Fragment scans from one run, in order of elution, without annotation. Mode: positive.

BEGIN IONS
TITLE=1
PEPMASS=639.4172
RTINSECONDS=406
84.084 43
95.085 98
110.072 61
131.086 39
141.020 48
155.085 41
165.064 92
165.090 999
166.092 115
167.078 68
168.074 37
171.136 38
184.071 53
201.085 37
201.121 39
203.171 39
229.117 63
237.190 39
277.214 50
291.187 45
337.247 35
341.205 223
342.214 48
343.212 105
347.224 37
427.361 38
436.226 39
463.262 91
END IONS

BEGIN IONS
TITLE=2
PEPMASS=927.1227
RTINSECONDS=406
185.114 54
232.135 93
319.173 177
320.170 95
337.270 260
338.282 78
353.200 57
357.162 54
390.210 61
553.233 95
553.273 241
595.388 122
595.464 57
613.418 358
614.412 155
627.323 85
629.437 75
631.294 60
631.421 999
632.431 455
633.439 146
666.364 98
751.853 56
753.367 80
754.413 65
867.458 63
869.343 95
869.387 124
END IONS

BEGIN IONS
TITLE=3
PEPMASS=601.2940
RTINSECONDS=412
85.100 41
123.042 393
141.017 45
147.043 52
151.106 39
155.009 116
167.066 72
199.021 128
203.178 60
217.026 63
313.152 83
341.300 512
342.301 80
361.308 117
389.297 999
390.306 200
391.299 67
407.306 97
408.309 95
413.305 163
414.299 46
425.250 82
426.258 45
429.282 45
454.317 38
463.264 64
465.296 50
472.312 41
END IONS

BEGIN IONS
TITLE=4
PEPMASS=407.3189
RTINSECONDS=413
83.059 51
84.063 67
95.086 74
107.088 66
111.051 61
123.043 999
129.105 111
130.048 334
130.083 88
133.103 52
137.056 75
147.105 61
149.051 64
151.072 85
159.110 66
163.076 50
165.071 62
193.119 59
197.097 59
271.107 50
389.304 70
END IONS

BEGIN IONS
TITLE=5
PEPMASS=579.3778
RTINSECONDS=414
95.087 140
109.099 140
121.101 141
123.034 138
135.120 206
141.017 788
147.110 307
149.130 240
159.027 222
161.129 236
163.143 151
173.137 173
175.152 175
179.183 143
187.142 241
201.159 240
213.155 152
215.169 270
219.202 145
227.178 145
229.189 180
241.189 517
255.211 304
259.194 346
273.226 139
367.331 999
368.340 299
385.324 359
END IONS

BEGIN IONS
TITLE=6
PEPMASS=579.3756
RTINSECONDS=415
109.098 141
135.115 338
137.128 166
141.015 759
149.130 188
161.133 260
163.143 138
175.149 168
179.169 226
184.068 193
187.144 292
189.162 182
201.161 150
203.161 132
203.176 135
205.151 136
229.189 180
241.188 500
255.206 246
259.201 159
260.198 135
273.211 220
315.293 142
367.326 999
367.372 194
368.331 470
385.335 599
386.335 273
END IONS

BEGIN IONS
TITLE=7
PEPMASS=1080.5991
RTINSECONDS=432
299.141 47
313.150 999
314.156 186
315.148 28
341.304 36
421.263 21
464.304 23
482.323 63
483.329 20
504.308 23
599.279 111
600.241 23
600.288 27
END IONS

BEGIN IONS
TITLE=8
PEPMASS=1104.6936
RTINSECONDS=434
216.057 66
341.303 324
342.301 44
421.263 52
464.299 134
465.304 24
482.250 77
482.319 999
483.330 272
484.321 61
504.272 21
621.257 51
END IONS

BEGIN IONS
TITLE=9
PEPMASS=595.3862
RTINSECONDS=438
123.046 38
137.060 125
151.073 34
161.057 51
163.072 30
177.089 112
191.104 76
203.067 50
217.076 21
233.076 38
253.134 21
277.072 39
299.134 70
313.152 999
END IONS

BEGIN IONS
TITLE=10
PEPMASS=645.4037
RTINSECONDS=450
165.089 125
166.092 64
167.089 23
180.990 29
199.001 68
199.024 132
200.022 36
451.334 31
467.319 30
468.365 38
469.364 999
470.372 325
471.342 40
471.378 128
643.384 22
END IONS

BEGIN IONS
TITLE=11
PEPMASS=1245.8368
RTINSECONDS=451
165.090 539
166.094 62
179.106 23
341.121 40
429.368 999
430.301 55
430.373 298
431.372 56
587.394 39
605.303 27
605.405 151
606.400 60
END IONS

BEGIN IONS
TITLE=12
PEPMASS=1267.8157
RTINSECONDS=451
165.085 71
341.116 20
429.363 151
430.369 96
431.370 40
469.355 57
605.377 27
605.405 35
606.394 51
645.384 999
646.388 368
647.380 89
648.412 29
END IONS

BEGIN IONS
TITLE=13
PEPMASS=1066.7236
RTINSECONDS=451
136.072 90
165.088 999
166.067 23
166.086 38
182.078 380
183.080 43
247.172 20
263.241 21
341.156 34
398.306 34
426.319 29
429.364 334
429.401 203
430.384 107
431.415 24
444.311 249
444.348 169
445.305 85
445.338 50
445.364 54
446.321 23
587.416 20
605.420 20
606.434 24
END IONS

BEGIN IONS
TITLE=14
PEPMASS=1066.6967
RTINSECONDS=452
123.045 22
136.076 76
147.046 22
165.057 60
165.089 999
165.163 22
166.094 155
179.106 31
181.191 24
182.079 735
182.202 28
183.082 135
205.124 38
247.175 24
304.262 27
341.112 45
398.289 47
399.275 22
426.289 52
429.370 609
430.370 170
444.233 49
444.303 577
445.312 175
446.256 27
446.315 33
605.386 31
702.422 23
END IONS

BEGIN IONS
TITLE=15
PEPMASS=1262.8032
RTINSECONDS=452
165.084 338
246.143 38
253.131 44
278.295 39
429.360 999
430.362 486
431.367 123
463.371 55
469.352 49
524.340 44
587.381 66
605.395 199
606.356 38
606.402 115
607.393 46
640.344 38
640.406 46
641.441 77
645.305 47
645.383 522
646.366 45
END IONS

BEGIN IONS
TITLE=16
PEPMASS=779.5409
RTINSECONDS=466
184.072 125
185.075 24
401.262 999
402.219 21
402.266 254
403.267 20
END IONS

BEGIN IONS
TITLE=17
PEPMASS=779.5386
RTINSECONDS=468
109.099 39
111.084 46
125.005 52
173.088 34
184.072 914
191.181 48
215.141 45
295.258 34
357.233 39
401.265 999
402.272 300
464.262 34
491.275 38
575.506 70
END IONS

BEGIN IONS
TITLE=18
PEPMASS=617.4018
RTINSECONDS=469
131.085 52
161.137 88
197.112 51
198.966 52
199.019 999
200.032 49
203.190 55
206.044 75
206.068 128
217.026 138
221.161 46
222.066 59
237.106 56
242.162 49
251.138 55
259.141 54
290.003 47
297.247 67
300.081 54
307.203 53
336.203 57
382.229 53
459.373 56
477.986 58
492.313 58
540.015 71
597.377 48
615.404 54
END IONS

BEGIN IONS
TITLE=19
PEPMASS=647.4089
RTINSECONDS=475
118.082 57
123.114 97
165.089 117
166.096 81
199.020 96
335.252 354
336.159 57
387.313 50
408.208 60
469.362 117
471.331 95
471.372 999
472.382 380
645.393 104
647.402 218
END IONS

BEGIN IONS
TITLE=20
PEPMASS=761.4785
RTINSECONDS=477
147.998 25
182.077 43
184.039 31
184.071 999
185.074 89
434.276 54
435.269 20
446.329 23
618.419 23
717.441 21
759.451 29
761.477 685
END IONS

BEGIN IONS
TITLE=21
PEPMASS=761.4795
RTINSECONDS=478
124.998 18
184.072 606
185.074 49
347.251 42
348.256 18
434.269 89
435.269 32
517.359 24
618.435 14
664.428 49
665.421 16
717.443 24
761.481 999
END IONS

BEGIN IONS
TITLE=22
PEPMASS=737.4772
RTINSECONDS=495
103.076 22
120.066 30
120.082 56
173.115 25
173.134 23
184.005 23
184.031 27
184.072 364
185.079 46
186.077 28
206.151 27
287.111 22
288.224 24
343.180 26
349.145 25
355.225 22
410.267 33
424.216 24
428.257 24
428.307 24
432.272 26
493.352 32
640.425 95
641.435 71
644.011 22
675.458 27
693.434 23
737.477 999
END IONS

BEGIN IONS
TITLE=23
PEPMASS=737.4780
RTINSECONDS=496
111.083 28
126.025 28
166.073 23
166.090 32
177.059 24
184.072 385
185.071 89
186.035 34
198.008 25
261.173 30
293.183 23
295.096 25
299.110 23
318.288 27
329.076 27
337.242 29
349.258 24
410.264 74
416.300 34
475.367 26
599.501 26
622.009 28
640.430 64
641.420 30
694.450 36
719.480 25
735.576 26
737.477 999
END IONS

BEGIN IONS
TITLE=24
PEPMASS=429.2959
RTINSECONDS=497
107.048 106
120.081 999
121.083 139
122.093 65
131.050 103
133.098 57
145.093 74
165.093 55
166.083 160
167.088 63
259.209 55
429.295 280
END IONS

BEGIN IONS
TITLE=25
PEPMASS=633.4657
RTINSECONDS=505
144.063 60
152.109 39
173.093 34
181.119 32
223.179 52
279.234 46
319.216 47
337.228 30
337.271 33
422.298 42
475.297 31
633.468 999
END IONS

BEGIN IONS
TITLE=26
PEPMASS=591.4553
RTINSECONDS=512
123.115 53
159.115 29
176.065 27
184.079 43
189.091 23
189.135 30
189.166 22
191.150 22
193.160 21
206.100 27
265.252 25
283.028 22
293.205 385
294.219 89
308.260 29
321.238 198
322.240 63
323.243 33
438.291 23
450.269 24
591.459 999
END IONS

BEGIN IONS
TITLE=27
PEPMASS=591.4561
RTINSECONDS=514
153.088 19
153.123 17
162.090 18
184.076 18
232.954 17
242.856 19
252.947 17
293.205 337
294.213 87
321.239 388
322.194 20
322.241 39
323.261 20
324.240 19
343.127 22
349.159 21
366.249 17
415.348 21
448.357 17
533.250 17
591.457 999
END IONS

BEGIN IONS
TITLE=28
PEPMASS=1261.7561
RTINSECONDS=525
186.074 53
204.052 20
204.085 121
366.138 999
367.139 148
368.140 31
572.521 31
END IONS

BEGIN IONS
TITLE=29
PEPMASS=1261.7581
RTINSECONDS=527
144.066 23
204.084 160
366.137 999
367.138 140
368.143 29
528.190 26
572.523 26
END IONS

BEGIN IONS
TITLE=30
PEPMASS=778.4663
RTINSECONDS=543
99.088 23
124.999 25
130.050 51
134.083 21
143.103 25
162.020 21
165.044 29
165.089 222
166.093 39
179.044 147
181.042 26
183.990 25
184.071 999
189.034 24
205.118 35
221.140 25
230.067 24
234.088 22
247.071 95
275.068 428
276.070 43
306.269 22
332.088 29
336.215 22
350.097 247
352.106 35
396.331 23
637.558 38
END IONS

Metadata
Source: Mus musculus
Instrument: maXis
Background: antibiotic treated (ampicillin, vancomycin, neomycin, metronidazole)
Health: healthy
Treatment: gavage of phenylalanocholic, leucocholic and tyrosocholic acid mix
Method: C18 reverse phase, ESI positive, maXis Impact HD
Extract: methanol-water (7:3)
Material: ileum
Data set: Antibiotic Mice All Tissue
Keywords: Antibiotics, Bile Acids, Mice tissue
